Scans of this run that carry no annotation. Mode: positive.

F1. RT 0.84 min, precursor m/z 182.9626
84.0810 (9), 105.0034 (5), 116.9882 (5), 134.9990 (100), 144.9834 (6), 153.0097 (63), 162.9941 (96), 172.9781 (8), 173.0776 (7)

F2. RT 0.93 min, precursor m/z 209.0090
84.0812 (4), 122.9247 (51), 124.9228 (100), 209.0094 (20)

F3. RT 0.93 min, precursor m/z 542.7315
122.9246 (100), 206.8862 (58), 223.0250 (10), 290.8471 (19)

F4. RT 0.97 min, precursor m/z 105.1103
70.0372 (15), 87.0442 (6), 87.0635 (14), 88.0475 (57), 105.1105 (100)

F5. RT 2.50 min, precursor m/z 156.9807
70.0655 (2), 74.9755 (2), 86.0602 (2), 110.9753 (8), 115.0866 (4), 128.9859 (29), 146.9965 (100), 156.9805 (2)

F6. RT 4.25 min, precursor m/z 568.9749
136.9307 (6), 154.9417 (17), 172.9523 (67), 190.9629 (27), 214.9630 (3), 228.9787 (16), 237.0285 (21), 246.9887 (9), 252.9185 (15), 255.0389 (16), 270.9287 (9), 280.9723 (4), 290.9337 (10), 298.9834 (21), 308.9442 (27), 316.9944 (100), 335.0048 (99), 373.0210 (47), 378.9505 (50), 391.0316 (60), 396.9608 (26), 470.9977 (51)

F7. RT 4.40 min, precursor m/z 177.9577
91.0543 (40), 119.0492 (80), 136.9313 (5), 150.0551 (6), 154.9417 (17), 172.9523 (100)

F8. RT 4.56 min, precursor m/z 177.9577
91.0543 (53), 118.0865 (2), 119.0492 (100), 136.9310 (4), 150.0552 (7), 154.9418 (13), 172.9525 (85)

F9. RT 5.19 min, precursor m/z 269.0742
84.0448 (5), 110.0715 (4), 115.0368 (11), 136.0619 (12), 137.0663 (11), 154.0475 (9), 156.0269 (59), 176.9925 (100), 195.0032 (23), 213.0003 (3), 251.0295 (5), 251.0651 (3), 269.0743 (78)

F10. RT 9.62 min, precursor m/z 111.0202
87.0042 (11), 88.0043 (100), 89.0019 (3), 97.0096 (59), 106.0149 (3)

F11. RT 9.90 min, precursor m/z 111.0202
87.0042 (10), 88.0043 (100), 89.0020 (2), 97.0096 (61), 106.0148 (2)

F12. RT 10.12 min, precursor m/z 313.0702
81.0700 (2), 98.9755 (5), 116.9859 (6), 134.9961 (4), 143.0017 (4), 156.9810 (2), 157.9749 (2), 158.9967 (3), 161.0124 (5), 174.9915 (6), 177.0076 (3), 193.0020 (3), 241.0497 (2), 248.9919 (7), 267.0023 (13), 269.0431 (2), 270.0519 (2), 272.0067 (3), 285.0133 (2), 290.0186 (2), 298.0468 (65), 313.0701 (100)

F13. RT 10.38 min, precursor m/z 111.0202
78.9990 (2), 87.0042 (9), 88.0044 (100), 89.0020 (3), 97.0097 (60), 106.0150 (3)

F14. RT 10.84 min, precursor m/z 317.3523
70.0735 (3), 71.0858 (2), 83.0855 (3), 84.0890 (3), 97.1011 (3), 98.1044 (3), 297.3340 (26), 299.3408 (100), 300.3246 (2), 317.3511 (38)

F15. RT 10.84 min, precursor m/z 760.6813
82.8850 (4), 84.0245 (4), 85.1055 (4), 106.0652 (19), 138.8153 (5), 157.1357 (5), 174.0931 (5), 256.7405 (7), 261.7157 (6), 296.3303 (100), 314.3412 (91), 383.2390 (6), 389.2947 (7), 426.1523 (5), 435.3199 (6), 463.8496 (6), 592.9257 (6), 647.6083 (6)

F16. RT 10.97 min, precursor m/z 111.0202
78.9989 (2), 87.0042 (8), 88.0043 (100), 89.0018 (2), 97.0096 (60), 106.0149 (4)

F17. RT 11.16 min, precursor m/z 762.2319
160.0432 (8), 163.0391 (18), 215.0786 (17), 241.0594 (7), 268.1434 (8), 272.1011 (7), 296.1010 (16), 299.0450 (3), 310.0847 (7), 326.0891 (14), 370.1200 (93), 371.1131 (20), 405.1523 (5), 426.1537 (7), 466.1850 (99), 470.1440 (6), 544.1639 (5), 603.1971 (40), 644.2173 (3), 684.2546 (31), 718.2424 (23), 762.2326 (100)

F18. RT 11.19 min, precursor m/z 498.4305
102.0914 (15), 104.1070 (100), 498.4310 (35)

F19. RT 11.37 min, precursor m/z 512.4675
87.0264 (9), 106.0652 (70), 107.0685 (6), 114.0373 (49), 115.0410 (4), 118.0653 (5), 128.0528 (8), 146.0602 (8), 160.0429 (100), 161.0464 (9), 162.0381 (5), 173.0711 (7), 174.0582 (13), 191.0837 (5), 201.0663 (8), 259.0706 (6), 308.3302 (10), 324.1379 (8), 326.3418 (22), 333.0899 (12), 381.1586 (4), 512.4709 (17)

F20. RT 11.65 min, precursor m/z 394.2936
117.0336 (1), 135.0441 (2), 145.0287 (2), 163.0393 (14), 175.1118 (1), 176.1153 (1), 185.0213 (4), 215.0167 (2), 233.0272 (30), 379.2950 (1), 394.2933 (100)

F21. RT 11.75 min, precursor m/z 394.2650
81.0703 (2), 135.0443 (4), 145.0285 (6), 163.0393 (39), 185.0214 (14), 215.0172 (4), 233.0272 (100), 394.2603 (76)

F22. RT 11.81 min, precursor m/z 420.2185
153.0398 (100), 166.0477 (91), 215.0225 (80), 216.0305 (23), 420.2183 (16)

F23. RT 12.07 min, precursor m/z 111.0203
87.0042 (6), 88.0043 (100), 89.0019 (2), 97.0096 (62), 106.0149 (3)

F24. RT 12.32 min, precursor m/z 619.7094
79.0543 (4), 87.0264 (7), 89.0598 (3), 91.0542 (3), 106.0652 (69), 107.0687 (2), 114.0373 (49), 118.0652 (5), 146.0601 (4), 160.0428 (100), 161.0464 (4), 163.0867 (7), 173.0711 (6), 191.0816 (4), 201.0661 (5), 213.0659 (3), 248.1024 (2), 251.1178 (4), 259.0710 (5), 279.1115 (3), 333.0900 (7), 336.1345 (2)

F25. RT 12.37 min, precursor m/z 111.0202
78.9989 (2), 87.0042 (6), 88.0043 (100), 89.0019 (2), 97.0096 (61), 106.0148 (3)

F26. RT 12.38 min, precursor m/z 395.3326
81.0700 (1), 83.0857 (1), 95.0854 (1), 135.0443 (2), 145.0288 (1), 163.0391 (11), 185.0209 (3), 215.0160 (1), 233.0269 (25), 395.3328 (100)

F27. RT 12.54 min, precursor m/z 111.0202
87.0042 (7), 88.0043 (100), 89.0019 (3), 97.0096 (60), 106.0149 (3)

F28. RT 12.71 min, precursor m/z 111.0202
87.0042 (7), 88.0043 (100), 89.0019 (3), 97.0096 (63), 106.0149 (3)

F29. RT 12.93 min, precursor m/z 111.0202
87.0042 (7), 88.0044 (100), 89.0019 (3), 97.0096 (60), 106.0149 (3)

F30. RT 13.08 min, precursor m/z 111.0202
78.9991 (2), 87.0042 (9), 88.0044 (100), 89.0020 (2), 97.0096 (63), 102.9563 (2), 106.0149 (3)

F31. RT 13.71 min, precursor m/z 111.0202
87.0042 (10), 88.0043 (100), 89.0019 (3), 97.0096 (60), 106.0149 (3)

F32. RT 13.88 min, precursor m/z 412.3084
159.0919 (100), 197.1071 (2), 212.1309 (11), 230.1776 (2), 283.2166 (35), 412.3078 (4)

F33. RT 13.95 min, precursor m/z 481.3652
355.2247 (100), 463.3541 (2), 481.3641 (96)

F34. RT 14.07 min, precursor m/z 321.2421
79.0545 (46), 81.0700 (49), 83.0857 (20), 91.0542 (31), 93.0700 (40), 95.0856 (40), 97.0649 (38), 105.0701 (35), 107.0856 (66), 119.0857 (35), 121.1013 (23), 123.0805 (31), 125.0963 (21), 131.0856 (26), 133.1014 (31), 145.1016 (22), 147.1169 (23), 149.0960 (26), 179.1432 (41), 257.1889 (23), 275.2005 (100), 321.2451 (61)

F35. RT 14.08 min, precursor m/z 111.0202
87.0042 (14), 88.0043 (100), 89.0019 (3), 96.0092 (2), 97.0096 (66), 98.0069 (2), 106.0148 (4)

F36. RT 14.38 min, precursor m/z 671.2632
81.0701 (3), 283.2618 (2), 441.1842 (2), 483.2227 (2), 493.1775 (4), 507.1934 (4), 519.1935 (8), 593.2331 (39), 621.2236 (14), 653.2529 (100), 671.2628 (26)

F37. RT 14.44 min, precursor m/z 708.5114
234.2241 (5), 296.3654 (4), 327.0775 (78), 328.0810 (7), 383.1419 (41), 384.1446 (6), 439.2031 (63), 440.2079 (7), 441.2110 (7), 465.8143 (4), 495.2661 (100), 496.2693 (6), 497.2729 (8), 551.3266 (56), 552.3322 (7), 553.3311 (7), 557.8226 (4), 607.3917 (92), 608.3871 (5), 609.3987 (21), 663.4550 (63), 665.4619 (6)

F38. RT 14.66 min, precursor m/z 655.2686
131.9552 (2), 269.3317 (3), 311.2933 (6), 319.2273 (3), 459.2181 (5), 494.1840 (7), 559.2739 (4), 582.3344 (3), 595.2482 (42), 655.2701 (100)

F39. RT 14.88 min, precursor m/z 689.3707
72.0469 (4), 90.0438 (4), 148.0572 (5), 180.1234 (4), 194.1201 (4), 199.1754 (5), 280.9554 (5), 435.0158 (5), 459.2170 (6), 620.2985 (24), 629.3438 (20), 689.3716 (100)

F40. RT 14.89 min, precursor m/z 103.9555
86.0601 (16), 87.0441 (100), 95.8802 (10)

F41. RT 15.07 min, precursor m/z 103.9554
72.9227 (13), 87.0442 (100), 91.9256 (17)

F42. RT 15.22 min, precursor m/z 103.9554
71.6518 (17), 73.7248 (16), 79.1877 (20), 87.0442 (100)

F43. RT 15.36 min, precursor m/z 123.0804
81.0702 (1), 123.0805 (100)

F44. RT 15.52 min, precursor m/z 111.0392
87.0042 (5), 88.0044 (100), 89.0019 (2), 97.0096 (63), 106.0149 (3)

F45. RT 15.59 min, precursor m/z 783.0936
135.0445 (10), 145.0286 (8), 146.9967 (8), 147.0443 (8), 163.0392 (72), 174.9912 (6), 184.0732 (19), 218.9967 (12), 237.0072 (100), 248.9902 (9), 255.0174 (66), 267.0016 (9), 273.0283 (36), 297.0284 (8), 301.0028 (5), 319.0127 (7), 393.0153 (14), 404.9993 (8), 411.0256 (23), 423.0083 (15), 429.0338 (25), 567.0291 (7)

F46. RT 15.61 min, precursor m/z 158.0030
78.9972 (8), 97.0077 (69), 106.9920 (33), 112.0757 (5), 112.1122 (4), 125.0026 (100), 134.9721 (2), 148.0186 (3)

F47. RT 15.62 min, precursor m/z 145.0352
71.0495 (5), 78.9972 (3), 97.0077 (15), 99.0441 (19), 100.0757 (4), 103.9556 (5), 121.9663 (60), 122.0193 (100), 127.0390 (4), 145.0354 (4)

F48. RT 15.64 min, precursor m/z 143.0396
70.0129 (5), 78.9973 (6), 79.0181 (32), 84.9599 (3), 88.0233 (22), 97.0077 (46), 101.0708 (3), 102.0131 (7), 116.9723 (2), 118.9674 (3), 120.0237 (100), 125.0234 (2), 138.0341 (4)

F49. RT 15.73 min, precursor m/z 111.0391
70.9421 (2), 79.0181 (4), 83.0492 (4), 87.0041 (9), 88.0043 (100), 88.9525 (3), 89.0019 (3), 97.0096 (69), 106.0150 (4)

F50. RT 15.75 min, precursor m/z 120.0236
74.0603 (2), 78.9308 (5), 78.9972 (14), 96.9413 (3), 97.0077 (100), 102.0131 (5), 102.0914 (29), 103.0542 (5), 115.0057 (2), 120.0236 (91)

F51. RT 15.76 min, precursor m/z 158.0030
78.9972 (8), 84.0445 (2), 97.0077 (70), 106.9920 (31), 112.0757 (6), 112.1122 (4), 125.0026 (100), 134.9723 (3), 148.0186 (3)

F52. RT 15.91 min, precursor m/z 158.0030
78.9973 (8), 84.0446 (4), 90.9476 (2), 97.0077 (69), 106.9920 (30), 112.0758 (9), 112.1122 (5), 125.0026 (100), 128.9508 (3), 134.9722 (2), 140.0706 (2), 146.9613 (4), 148.0188 (3)

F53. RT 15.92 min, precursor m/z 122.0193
70.0128 (2), 78.9972 (5), 79.0181 (15), 80.9313 (2), 88.0233 (10), 94.0653 (1), 97.0077 (40), 98.9416 (1), 99.0033 (4), 100.0244 (1), 103.9557 (1), 104.0085 (2), 105.0701 (1), 116.9662 (4), 120.0238 (2), 122.0193 (100)

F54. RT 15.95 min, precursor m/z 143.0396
78.9972 (5), 79.0181 (5), 84.9599 (4), 88.0232 (3), 97.0077 (41), 102.0130 (5), 120.0237 (100), 138.0342 (2)

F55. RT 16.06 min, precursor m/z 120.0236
78.9309 (3), 78.9972 (12), 97.0077 (100), 102.0130 (5), 102.0914 (13), 103.0544 (3), 120.0236 (96)

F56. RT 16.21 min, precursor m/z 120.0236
74.0601 (2), 78.9307 (2), 78.9972 (11), 96.9412 (2), 97.0077 (100), 102.0130 (6), 102.0914 (12), 103.0543 (4), 114.9706 (2), 120.0237 (96)

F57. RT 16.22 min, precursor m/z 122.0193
78.9973 (4), 80.9452 (1), 94.0653 (1), 97.0077 (38), 99.0032 (4), 103.9555 (1), 104.0084 (2), 105.0700 (1), 116.9662 (11), 120.0238 (2), 122.0193 (100)

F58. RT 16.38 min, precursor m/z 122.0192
78.9972 (5), 80.9453 (1), 94.0652 (1), 97.0077 (36), 99.0033 (4), 103.9556 (1), 104.0087 (2), 105.0701 (1), 116.9663 (15), 120.0238 (2), 122.0194 (100)

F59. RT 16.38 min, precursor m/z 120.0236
78.9307 (3), 78.9973 (12), 97.0077 (100), 102.0131 (5), 102.0914 (14), 103.0543 (5), 114.9711 (2), 120.0237 (100)

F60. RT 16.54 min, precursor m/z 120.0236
78.9308 (2), 78.9973 (12), 96.9413 (3), 97.0077 (100), 102.0131 (5), 102.0915 (13), 103.0545 (4), 114.9711 (3), 120.0237 (100)

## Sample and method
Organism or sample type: Penicillium
Instrument: Q Exactive
Study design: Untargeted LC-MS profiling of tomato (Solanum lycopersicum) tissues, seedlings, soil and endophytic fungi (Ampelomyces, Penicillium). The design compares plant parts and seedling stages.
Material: fungal Mycelia
Extract: methanol-water (1:1)
Method: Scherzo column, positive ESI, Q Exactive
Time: 1 week
Project: Tomato Endophyte Positive Mode
Accession: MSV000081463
